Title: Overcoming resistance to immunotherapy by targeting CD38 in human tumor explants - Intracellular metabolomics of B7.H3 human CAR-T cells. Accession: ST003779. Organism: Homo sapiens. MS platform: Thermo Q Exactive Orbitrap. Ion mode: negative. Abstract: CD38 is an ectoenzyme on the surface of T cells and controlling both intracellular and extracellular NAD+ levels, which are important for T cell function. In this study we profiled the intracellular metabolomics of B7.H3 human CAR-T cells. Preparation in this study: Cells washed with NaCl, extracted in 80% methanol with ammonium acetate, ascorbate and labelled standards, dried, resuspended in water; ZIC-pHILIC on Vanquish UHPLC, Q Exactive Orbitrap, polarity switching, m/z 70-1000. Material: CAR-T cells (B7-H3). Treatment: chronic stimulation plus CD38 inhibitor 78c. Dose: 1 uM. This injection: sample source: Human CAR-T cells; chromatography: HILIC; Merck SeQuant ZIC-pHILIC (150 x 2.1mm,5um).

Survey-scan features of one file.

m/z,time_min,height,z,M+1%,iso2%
132.995,11.90,1.0e6,-,-,-
301.067,11.90,3.4e5,1,24,-
150.962,11.90,2.7e5,-,-,-
443.907,11.90,2.4e5,-,-,-
445.903,11.90,2.3e5,-,-,-
193.061,11.90,1.6e5,-,-,-
142.014,11.90,1.6e5,-,-,-
334.924,11.90,1.5e5,-,-,-
321.007,11.91,4.6e5,1,17,-
229.082,11.91,3.6e5,-,-,-
639.135,11.91,3.1e5,1,29,-
303.999,11.91,3.1e5,-,-,-
619.149,11.91,2.6e5,-,-,-
277.018,11.91,1.5e5,-,-,-
474.060,11.91,1.4e5,-,-,-
611.146,11.93,3.6e5,1,21,-
614.149,11.93,3.1e5,1,32,45
432.984,11.93,2.1e5,-,-,-
400.983,11.93,1.7e5,-,-,-
397.984,11.93,1.7e5,-,-,-
361.021,11.93,1.6e5,-,-,-
306.014,11.95,1.1e6,-,-,-
308.072,11.95,8.7e5,2,22,-
261.005,11.95,2.4e5,-,-,-
238.949,11.95,2.1e5,-,-,-
410.933,11.95,2.1e5,-,-,-
277.000,11.95,2.0e5,-,-,-
312.929,11.95,1.7e5,-,-,-
409.937,11.95,1.4e5,-,-,-
300.913,11.97,1.3e6,-,-,-
138.987,11.97,1.3e6,-,-,-
131.998,11.97,7.5e5,-,-,-
128.968,11.97,5.8e5,1,16,-
233.010,11.97,4.8e5,-,-,-
191.965,11.97,4.3e5,-,-,-
263.949,11.97,4.0e5,-,-,-
289.000,11.97,3.8e5,-,-,-
137.991,11.97,3.4e5,-,-,-
322.949,11.97,3.2e5,-,-,-
454.870,11.97,3.1e5,-,-,-
